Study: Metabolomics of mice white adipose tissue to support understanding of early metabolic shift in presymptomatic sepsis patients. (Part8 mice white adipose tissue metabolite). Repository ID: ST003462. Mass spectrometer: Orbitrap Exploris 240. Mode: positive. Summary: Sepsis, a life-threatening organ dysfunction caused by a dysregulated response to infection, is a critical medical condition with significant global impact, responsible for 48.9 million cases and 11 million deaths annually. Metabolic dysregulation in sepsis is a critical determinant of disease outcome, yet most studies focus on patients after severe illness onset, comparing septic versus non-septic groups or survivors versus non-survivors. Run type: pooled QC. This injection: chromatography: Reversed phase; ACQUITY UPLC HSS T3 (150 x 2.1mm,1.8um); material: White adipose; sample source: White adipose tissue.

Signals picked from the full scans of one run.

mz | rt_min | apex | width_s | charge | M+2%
579.361 | 10.91 | 8.1e4 | 9 | - | -
313.310 | 10.91 | 7.2e4 | 14 | - | -
434.852 | 10.92 | 8.3e4 | 8 | - | -
125.032 | 10.94 | 8.3e4 | 9 | - | -
291.195 | 10.94 | 7.5e4 | 15 | - | -
540.447 | 10.95 | 4.6e5 | 5 | 1 | -
620.404 | 10.95 | 2.5e5 | 5 | - | -
558.403 | 10.95 | 1.1e5 | 5 | 2 | -
399.359 | 10.96 | 5.2e5 | 5 | 1 | -
421.340 | 10.96 | 1.0e5 | 4 | - | -
517.778 | 10.96 | 8.7e4 | 5 | - | -
397.304 | 10.97 | 9.6e4 | 3 | - | -
253.143 | 10.97 | 8.5e4 | 27 | - | -
97.101 | 10.97 | 8.1e4 | 18 | - | -
479.371 | 10.97 | 7.6e4 | 28 | - | -
584.437 | 10.98 | 2.0e5 | 6 | - | -
776.573 | 10.98 | 2.0e5 | 5 | - | -
103.075 | 10.98 | 7.4e4 | 26 | - | -
529.332 | 10.99 | 8.3e5 | 6 | 2 | -
678.338 | 10.99 | 4.6e5 | 105 | 1 | -
468.289 | 10.99 | 1.6e5 | 3 | - | -
469.295 | 10.99 | 1.0e5 | 11 | - | -
536.390 | 10.99 | 9.5e4 | 11 | - | -
732.547 | 11.00 | 3.2e5 | 5 | 1 | -
492.363 | 11.00 | 1.0e5 | 5 | - | -
661.312 | 11.01 | 2.7e5 | 98 | - | -
691.350 | 11.01 | 1.3e5 | 80 | - | -
246.862 | 11.01 | 9.0e4 | 68 | - | -
491.309 | 11.01 | 8.5e4 | 30 | - | -
190.988 | 11.01 | 7.1e4 | 30 | - | -
507.319 | 11.02 | 5.8e5 | 6 | 2 | -
255.232 | 11.02 | 4.3e5 | 7 | - | -
461.363 | 11.02 | 1.1e5 | 10 | - | -
70.073 | 11.02 | 7.2e4 | 25 | - | -
253.214 | 11.03 | 6.9e5 | 5 | 1 | -
688.521 | 11.03 | 4.1e5 | 5 | 1 | -
237.221 | 11.03 | 1.4e5 | 8 | - | -
664.429 | 11.03 | 1.4e5 | 4 | - | -
89.085 | 11.03 | 8.8e4 | 70 | - | -
231.232 | 11.03 | 8.1e4 | 3 | - | -
584.473 | 11.05 | 2.0e5 | 6 | - | -
242.248 | 11.05 | 1.1e5 | 3 | - | -
267.268 | 11.05 | 8.1e4 | 8 | - | -
644.494 | 11.06 | 5.7e5 | 5 | 1 | -
485.306 | 11.06 | 3.7e5 | 6 | - | -
952.578 | 11.06 | 2.5e5 | 5 | 1 | -
716.516 | 11.06 | 1.1e5 | 4 | - | -
285.298 | 11.06 | 9.1e4 | 65 | - | -
172.170 | 11.06 | 7.8e4 | 11 | - | -
187.133 | 11.06 | 7.4e4 | 28 | - | -
699.267 | 11.07 | 3.0e5 | 97 | - | -
496.385 | 11.07 | 1.8e5 | 6 | - | -
470.351 | 11.07 | 8.6e4 | 11 | - | -
88.022 | 11.07 | 7.7e4 | 21 | - | -
908.552 | 11.08 | 3.2e5 | 7 | 1 | -
544.338 | 11.08 | 1.6e5 | 6 | - | -
150.027 | 11.08 | 1.1e5 | 161 | - | -
183.138 | 11.08 | 8.8e4 | 61 | - | -
113.132 | 11.08 | 7.6e4 | 14 | - | -
716.436 | 11.08 | 7.6e4 | 8 | - | -
600.468 | 11.09 | 7.2e5 | 5 | 1 | -
496.340 | 11.09 | 1.3e5 | 5 | - | -
365.303 | 11.09 | 1.0e5 | 42 | - | -
99.044 | 11.09 | 9.3e4 | 65 | - | -
708.456 | 11.10 | 1.4e5 | 4 | - | -
286.274 | 11.10 | 9.9e4 | 8 | - | -
237.185 | 11.10 | 7.7e4 | 13 | - | -
672.490 | 11.11 | 1.4e5 | 5 | - | -
463.293 | 11.11 | 1.2e5 | 7 | 2 | -
700.264 | 11.11 | 1.2e5 | 70 | - | -
422.327 | 11.11 | 1.0e5 | 10 | - | -
521.829 | 11.11 | 8.3e4 | 32 | - | -
429.240 | 11.12 | 1.7e5 | 11 | - | -
452.358 | 11.12 | 1.3e5 | 10 | - | -
628.500 | 11.12 | 9.5e4 | 5 | - | -
352.321 | 11.12 | 8.9e4 | 5 | - | -
71.086 | 11.13 | 2.9e5 | 17 | - | -
358.368 | 11.13 | 1.9e5 | 5 | - | -
548.452 | 11.13 | 8.6e4 | 9 | - | -
121.101 | 11.13 | 8.2e4 | 26 | - | -
864.526 | 11.14 | 4.1e5 | 6 | 1 | 19
312.362 | 11.14 | 1.8e5 | 11 | - | -
167.034 | 11.14 | 1.1e5 | 7 | - | -
752.483 | 11.14 | 8.4e4 | 3 | - | -
628.463 | 11.15 | 2.0e5 | 6 | - | -
113.096 | 11.15 | 7.4e4 | 12 | - | -
99.080 | 11.17 | 8.4e4 | 80 | - | -
267.268 | 11.17 | 8.3e4 | 3 | - | -
225.185 | 11.17 | 8.0e4 | 13 | - | -
331.889 | 11.17 | 7.4e4 | 9 | - | -
820.499 | 11.18 | 4.5e5 | 5 | 1 | -
535.335 | 11.18 | 8.1e4 | 9 | - | -
292.285 | 11.19 | 3.3e5 | 5 | - | -
297.241 | 11.19 | 2.0e5 | 5 | - | -
694.496 | 11.19 | 1.3e5 | 138 | - | -
668.348 | 11.19 | 1.2e5 | 3 | - | -
306.300 | 11.19 | 1.0e5 | 6 | - | -
199.126 | 11.19 | 8.1e4 | 43 | - | -
495.224 | 11.19 | 7.9e4 | 22 | - | -
75.811 | 11.19 | 7.1e4 | 67 | - | -
659.287 | 11.20 | 3.2e5 | 5 | - | -
637.305 | 11.20 | 2.8e5 | 6 | 1 | -
407.337 | 11.20 | 1.5e5 | 4 | - | -
512.316 | 11.20 | 1.3e5 | 5 | - | -
543.842 | 11.20 | 9.0e4 | 7 | - | -
193.970 | 11.20 | 7.6e4 | 14 | - | -
675.262 | 11.21 | 1.3e5 | 5 | - | -
85.101 | 11.21 | 8.9e4 | 116 | - | -
172.170 | 11.21 | 8.0e4 | 16 | - | -
158.962 | 11.21 | 7.4e4 | 9 | - | -
402.358 | 11.21 | 7.3e4 | 18 | - | -
363.311 | 11.22 | 6.9e5 | 5 | 1 | -
336.311 | 11.22 | 6.8e5 | 5 | 1 | -
776.473 | 11.22 | 4.2e5 | 6 | 1 | -
389.306 | 11.22 | 1.3e5 | 5 | - | -
528.768 | 11.22 | 7.8e4 | 27 | - | -
415.211 | 11.23 | 9.5e4 | 11 | - | -
472.780 | 11.23 | 8.3e4 | 68 | - | -
540.411 | 11.24 | 1.8e5 | 7 | - | -
131.070 | 11.24 | 7.7e4 | 17 | - | -
492.364 | 11.24 | 7.2e4 | 10 | - | -
732.447 | 11.25 | 3.8e5 | 7 | 1 | -
269.248 | 11.28 | 3.4e5 | 7 | 1 | -
309.240 | 11.28 | 1.1e5 | 9 | - | -
556.342 | 11.29 | 1.5e5 | 6 | - | -
315.253 | 11.29 | 8.4e4 | 8 | - | -
291.195 | 11.29 | 7.8e4 | 24 | - | -
477.301 | 11.29 | 7.1e4 | 10 | - | -
551.346 | 11.30 | 7.3e4 | 7 | - | -
688.421 | 11.31 | 3.2e5 | 6 | 1 | -
280.264 | 11.31 | 2.0e5 | 5 | - | -
557.348 | 11.31 | 1.1e5 | 31 | - | -
448.337 | 11.31 | 9.7e4 | 7 | - | -
507.793 | 11.31 | 7.8e4 | 16 | - | -
267.268 | 11.31 | 7.2e4 | 7 | - | -
600.368 | 11.32 | 1.7e5 | 6 | - | -
111.080 | 11.32 | 8.8e4 | 46 | - | -
347.125 | 11.32 | 7.6e4 | 12 | - | -
136.990 | 11.32 | 7.0e4 | 13 | - | -
183.174 | 11.33 | 8.8e4 | 15 | - | -
193.143 | 11.33 | 8.6e4 | 27 | - | -
631.393 | 11.33 | 7.7e4 | 36 | - | -
644.395 | 11.34 | 2.5e5 | 5 | 1 | -
349.237 | 11.34 | 1.6e5 | 5 | - | -
426.324 | 11.34 | 1.4e5 | 16 | 2 | -
601.373 | 11.35 | 1.2e5 | 14 | - | -
834.615 | 11.35 | 9.6e4 | 4 | - | -
452.358 | 11.35 | 9.3e4 | 4 | - | -
190.988 | 11.35 | 8.8e4 | 8 | - | -
249.206 | 11.35 | 7.9e4 | 5 | - | -
791.592 | 11.35 | 7.5e4 | 5 | - | -
152.969 | 11.35 | 7.3e4 | 9 | - | -
404.312 | 11.36 | 9.7e4 | 7 | - | -
565.855 | 11.36 | 7.6e4 | 5 | - | -
113.096 | 11.36 | 7.2e4 | 60 | - | -
257.190 | 11.39 | 7.3e4 | 7 | - | -
746.562 | 11.40 | 2.7e5 | 8 | 1 | -
790.589 | 11.41 | 1.4e5 | 8 | - | -
491.309 | 11.41 | 9.6e4 | 20 | - | -
213.160 | 11.41 | 7.7e4 | 28 | - | -
359.243 | 11.41 | 7.6e4 | 15 | - | -
136.990 | 11.41 | 7.4e4 | 22 | - | -
593.441 | 11.41 | 7.2e4 | 7 | - | -
150.112 | 11.41 | 7.2e4 | 28 | - | -
532.710 | 11.41 | 7.0e4 | 24 | - | -
289.274 | 11.42 | 2.3e5 | 20 | - | -
495.224 | 11.42 | 7.9e4 | 25 | - | -
639.398 | 11.43 | 8.0e4 | 6 | - | -
127.075 | 11.44 | 8.3e4 | 12 | - | -
469.295 | 11.44 | 7.4e4 | 22 | - | -
190.988 | 11.44 | 7.3e4 | 32 | - | -
517.778 | 11.45 | 9.9e4 | 44 | - | -
313.310 | 11.45 | 7.7e4 | 26 | - | -
213.185 | 11.45 | 7.4e4 | 42 | - | -
702.536 | 11.46 | 4.2e5 | 8 | 1 | -
658.510 | 11.47 | 5.4e5 | 9 | 1 | -
734.570 | 11.47 | 1.2e5 | 100 | - | -
323.916 | 11.47 | 9.4e4 | 216 | - | -
481.817 | 11.48 | 9.8e4 | 9 | - | -
336.326 | 11.48 | 7.5e4 | 32 | - | -
137.096 | 11.48 | 7.2e4 | 16 | - | -
548.452 | 11.50 | 2.2e5 | 27 | - | -
551.346 | 11.50 | 8.0e4 | 6 | - | -
380.337 | 11.50 | 7.4e4 | 7 | - | -
614.484 | 11.51 | 6.5e5 | 9 | 1 | -
528.768 | 11.51 | 9.2e4 | 19 | - | -
804.490 | 11.51 | 8.3e4 | 15 | - | -
257.248 | 11.51 | 7.5e4 | 20 | - | -
109.065 | 11.51 | 7.5e4 | 34 | - | -
553.407 | 11.53 | 4.7e5 | 26 | 1 | -
287.149 | 11.53 | 8.1e4 | 128 | - | -
570.458 | 11.54 | 7.9e5 | 9 | 1 | -
470.351 | 11.54 | 8.5e4 | 12 | - | -
469.329 | 11.54 | 8.2e4 | 50 | - | -
565.855 | 11.54 | 7.7e4 | 4 | - | -
537.535 | 11.55 | 1.7e5 | 144 | - | -
467.301 | 11.55 | 8.7e4 | 5 | - | -
492.364 | 11.55 | 7.7e4 | 7 | - | -
115.039 | 11.56 | 1.3e5 | 18 | - | -
181.987 | 11.56 | 7.1e4 | 5 | - | -
549.455 | 11.57 | 8.3e4 | 20 | - | -
573.358 | 11.57 | 7.8e4 | 18 | - | -
243.195 | 11.57 | 7.4e4 | 69 | - | -
526.431 | 11.58 | 8.4e5 | 9 | 1 | 6
703.576 | 11.58 | 7.4e4 | 7 | - | -
448.337 | 11.58 | 7.2e4 | 6 | - | -
543.842 | 11.58 | 7.1e4 | 19 | - | -
168.102 | 11.59 | 7.6e4 | 11 | - | -
522.355 | 11.61 | 4.1e5 | 5 | 1 | -
258.214 | 11.62 | 8.3e4 | 42 | - | -
482.405 | 11.63 | 7.7e5 | 8 | 1 | -
371.363 | 11.64 | 3.1e5 | 5 | - | -
426.324 | 11.64 | 1.2e5 | 6 | - | -
369.384 | 11.64 | 8.0e4 | 5 | - | -
551.346 | 11.64 | 7.4e4 | 6 | - | -
230.890 | 11.64 | 7.4e4 | 29 | - | -
380.301 | 11.64 | 7.1e4 | 3 | - | -
438.379 | 11.65 | 5.7e5 | 9 | 1 | -
340.358 | 11.65 | 1.8e5 | 23 | - | -
277.214 | 11.65 | 1.5e5 | 5 | - | -
237.221 | 11.65 | 1.4e5 | 11 | - | -
404.311 | 11.65 | 8.2e4 | 5 | - | -
255.232 | 11.66 | 4.6e5 | 6 | - | -
394.353 | 11.66 | 2.9e5 | 9 | - | -
272.258 | 11.66 | 1.8e5 | 7 | - | -
470.812 | 11.66 | 7.3e4 | 12 | - | -
377.326 | 11.67 | 1.3e5 | 9 | - | -
339.251 | 11.67 | 8.3e4 | 4 | - | -
129.091 | 11.67 | 7.4e4 | 9 | - | -
183.174 | 11.67 | 7.0e4 | 15 | - | -
315.253 | 11.68 | 4.9e5 | 6 | 1 | -
427.378 | 11.68 | 2.4e5 | 32 | 1 | -
790.589 | 11.68 | 1.4e5 | 14 | 1 | -
665.460 | 11.68 | 1.2e5 | 199 | - | -
99.044 | 11.68 | 8.7e4 | 34 | - | -
337.235 | 11.68 | 7.7e4 | 3 | - | -
269.211 | 11.68 | 7.5e4 | 37 | - | -
521.829 | 11.69 | 8.6e4 | 28 | - | -
639.398 | 11.69 | 7.2e4 | 9 | - | -
564.359 | 11.70 | 9.0e4 | 32 | - | -
380.337 | 11.70 | 7.4e4 | 6 | - | -
747.567 | 11.71 | 1.0e5 | 6 | - | -
388.342 | 11.71 | 8.3e4 | 12 | - | -
193.970 | 11.71 | 7.7e4 | 82 | - | -
267.268 | 11.71 | 7.7e4 | 28 | - | -
716.437 | 11.71 | 7.1e4 | 8 | - | -
551.345 | 11.73 | 9.9e4 | 9 | - | -
444.405 | 11.74 | 8.1e4 | 32 | - | -
131.070 | 11.74 | 7.2e4 | 45 | - | -
393.298 | 11.75 | 2.6e5 | 11 | - | -
537.149 | 11.75 | 1.9e5 | 5 | 1 | -
270.316 | 11.75 | 1.2e5 | 5 | - | -
402.358 | 11.75 | 9.2e4 | 24 | - | -
97.101 | 11.75 | 7.6e4 | 14 | - | -
554.176 | 11.76 | 8.7e5 | 5 | 1 | 33
371.101 | 11.76 | 4.9e5 | 5 | 1 | 20
702.536 | 11.76 | 3.8e5 | 7 | - | -
543.842 | 11.76 | 8.4e4 | 7 | - | -
369.428 | 11.76 | 7.6e4 | 6 | - | -
241.180 | 11.76 | 7.4e4 | 8 | - | -
244.227 | 11.76 | 7.2e4 | 7 | - | -
511.327 | 11.76 | 7.2e4 | 5 | - | -
114.066 | 11.76 | 7.0e4 | 16 | - | -
143.070 | 11.77 | 8.2e4 | 9 | - | -
658.510 | 11.78 | 5.5e5 | 7 | 1 | -
557.348 | 11.78 | 9.8e4 | 12 | - | -
311.164 | 11.79 | 1.9e5 | 6 | - | -
449.360 | 11.79 | 1.1e5 | 34 | - | -
154.123 | 11.79 | 7.6e4 | 9 | - | -
179.070 | 11.80 | 8.4e4 | 5 | - | -
197.117 | 11.80 | 7.3e4 | 15 | - | -
327.078 | 11.81 | 9.8e4 | 86 | - | -
103.075 | 11.81 | 8.2e4 | 9 | - | -
369.384 | 11.82 | 2.2e5 | 7 | 1 | -
595.372 | 11.82 | 7.7e4 | 14 | - | -
430.389 | 11.83 | 7.2e5 | 6 | 1 | -
271.206 | 11.83 | 9.3e4 | 12 | - | -
614.484 | 11.85 | 6.4e5 | 8 | 1 | -
291.195 | 11.85 | 8.1e4 | 57 | - | -
730.531 | 11.86 | 1.2e5 | 10 | - | -
111.080 | 11.86 | 9.4e4 | 71 | - | -
518.813 | 11.86 | 8.6e4 | 74 | - | -
570.458 | 11.87 | 7.7e5 | 7 | 1 | -
441.298 | 11.89 | 1.1e5 | 278 | - | -
526.431 | 11.90 | 7.3e5 | 8 | 1 | -
313.310 | 11.90 | 7.2e4 | 42 | - | -
136.990 | 11.90 | 7.2e4 | 46 | - | -
115.039 | 11.91 | 1.4e5 | 22 | - | -
377.229 | 11.92 | 2.4e5 | 5 | - | -
686.505 | 11.92 | 1.5e5 | 9 | - | -
348.275 | 11.92 | 1.1e5 | 5 | - | -
187.133 | 11.93 | 7.3e4 | 19 | - | -
642.479 | 11.94 | 2.1e5 | 9 | 1 | -
270.279 | 11.94 | 1.5e5 | 9 | - | -
557.348 | 11.94 | 8.0e4 | 28 | - | -
129.048 | 11.94 | 7.3e4 | 16 | - | -
482.405 | 11.96 | 7.1e5 | 7 | 1 | -
163.075 | 11.96 | 8.3e4 | 49 | - | -
197.154 | 11.96 | 8.1e4 | 125 | - | -
537.463 | 11.96 | 7.5e4 | 11 | - | -
97.101 | 11.96 | 7.3e4 | 36 | - | -
438.379 | 11.97 | 5.5e5 | 9 | - | -
285.298 | 11.97 | 8.3e4 | 147 | - | -
491.309 | 11.98 | 8.9e4 | 68 | - | -
300.290 | 11.99 | 4.4e5 | 6 | 1 | -
388.394 | 11.99 | 2.2e5 | 7 | 1 | -
200.165 | 11.99 | 8.7e4 | 14 | - | -
322.272 | 11.99 | 7.6e4 | 5 | - | -
532.710 | 12.00 | 7.9e4 | 37 | - | -
533.280 | 12.02 | 1.7e5 | 7 | - | -
253.180 | 12.02 | 8.7e4 | 154 | - | -
609.881 | 12.02 | 7.8e4 | 6 | - | -
598.452 | 12.03 | 2.8e5 | 9 | 1 | -
573.358 | 12.03 | 8.7e4 | 21 | - | -
67.054 | 12.04 | 8.7e4 | 8 | - | -
528.768 | 12.05 | 7.6e4 | 26 | - | -
564.359 | 12.05 | 7.0e4 | 15 | - | -
554.429 | 12.08 | 2.2e5 | 9 | - | -
804.489 | 12.08 | 1.1e5 | 3 | - | -
258.214 | 12.08 | 8.3e4 | 16 | - | -
103.075 | 12.09 | 8.2e4 | 48 | - | -
434.852 | 12.09 | 7.5e4 | 24 | - | -
631.392 | 12.09 | 7.1e4 | 42 | - | -
746.563 | 12.10 | 9.9e4 | 6 | - | -
469.296 | 12.10 | 8.3e4 | 15 | - | -
388.342 | 12.12 | 1.5e5 | 6 | - | -
555.431 | 12.12 | 8.9e4 | 7 | - | -
521.773 | 12.12 | 7.3e4 | 9 | - | -
109.065 | 12.13 | 7.8e4 | 23 | - | -
510.400 | 12.14 | 2.6e5 | 9 | 1 | -
229.143 | 12.14 | 8.2e4 | 32 | - | -
702.537 | 12.15 | 1.6e5 | 7 | - | -
359.243 | 12.15 | 7.3e4 | 9 | - | -
278.245 | 12.20 | 8.4e5 | 5 | 1 | -
658.510 | 12.20 | 1.8e5 | 7 | - | -
730.531 | 12.21 | 8.6e4 | 5 | - | -
617.385 | 12.21 | 7.9e4 | 9 | - | -
565.855 | 12.22 | 7.8e4 | 20 | - | -
614.484 | 12.23 | 2.3e5 | 7 | 1 | -
466.374 | 12.23 | 1.6e5 | 10 | - | -
344.316 | 12.23 | 1.6e5 | 7 | - | -
474.415 | 12.23 | 1.0e5 | 30 | - | -
267.230 | 12.23 | 9.2e4 | 13 | - | -
199.126 | 12.23 | 8.2e4 | 63 | - | -
446.802 | 12.24 | 7.7e4 | 39 | - | -
257.248 | 12.24 | 7.1e4 | 32 | - | -
297.279 | 12.26 | 1.7e5 | 9 | - | -
127.112 | 12.26 | 7.8e4 | 33 | - | -
570.458 | 12.27 | 2.8e5 | 7 | - | -
337.272 | 12.27 | 9.1e4 | 112 | - | -
372.319 | 12.27 | 7.3e4 | 5 | - | -
331.889 | 12.29 | 7.1e4 | 15 | - | -
579.362 | 12.30 | 8.3e4 | 31 | - | -
571.461 | 12.31 | 8.8e4 | 6 | - | -
526.431 | 12.32 | 2.9e5 | 8 | 1 | -
642.479 | 12.32 | 1.9e5 | 9 | 1 | -
422.348 | 12.32 | 9.7e4 | 17 | - | -
125.032 | 12.32 | 8.0e4 | 91 | - | -
183.174 | 12.32 | 7.2e4 | 32 | - | -
480.374 | 12.33 | 9.8e4 | 34 | - | -
483.408 | 12.34 | 9.3e4 | 5 | - | -
587.868 | 12.34 | 7.8e4 | 18 | - | -
469.329 | 12.34 | 7.6e4 | 23 | - | -
287.258 | 12.34 | 7.5e4 | 11 | - | -
177.956 | 12.35 | 7.9e4 | 9 | - | -
115.039 | 12.36 | 1.4e5 | 26 | - | -
599.456 | 12.36 | 9.0e4 | 7 | - | -
148.097 | 12.36 | 7.3e4 | 19 | - | -
482.405 | 12.37 | 2.7e5 | 9 | - | -
269.211 | 12.38 | 7.5e4 | 13 | - | -
258.214 | 12.38 | 7.5e4 | 5 | - | -
479.371 | 12.39 | 3.1e5 | 32 | - | -
438.379 | 12.39 | 2.6e5 | 9 | - | -
439.379 | 12.39 | 2.6e5 | 26 | - | -
385.379 | 12.39 | 2.0e5 | 7 | - | -
139.075 | 12.39 | 8.6e4 | 134 | - | -
521.829 | 12.39 | 7.5e4 | 10 | - | -
237.185 | 12.39 | 7.2e4 | 15 | - | -
289.274 | 12.42 | 3.0e5 | 11 | - | -
394.353 | 12.42 | 1.9e5 | 9 | - | -
309.240 | 12.43 | 1.1e5 | 24 | - | -
595.372 | 12.43 | 7.4e4 | 3 | - | -
174.962 | 12.43 | 7.3e4 | 28 | - | -
427.303 | 12.44 | 1.6e5 | 11 | - | -
377.326 | 12.44 | 1.2e5 | 8 | - | -
503.887 | 12.44 | 9.5e4 | 19 | 2 | -
529.332 | 12.44 | 7.9e4 | 7 | - | -
230.890 | 12.44 | 7.2e4 | 22 | - | -
333.300 | 12.45 | 2.6e5 | 14 | - | -
554.428 | 12.45 | 2.2e5 | 9 | 1 | -
350.327 | 12.45 | 1.9e5 | 8 | - | -
440.382 | 12.46 | 7.7e4 | 17 | - | -
469.295 | 12.47 | 9.5e4 | 59 | - | -
546.488 | 12.47 | 9.1e4 | 30 | - | -
109.065 | 12.47 | 7.4e4 | 56 | - | -
348.275 | 12.48 | 2.3e5 | 6 | - | -
143.107 | 12.48 | 7.2e4 | 9 | - | -
477.301 | 12.49 | 9.2e4 | 21 | - | -
380.337 | 12.49 | 7.7e4 | 28 | - | -
305.247 | 12.49 | 7.3e4 | 5 | - | -
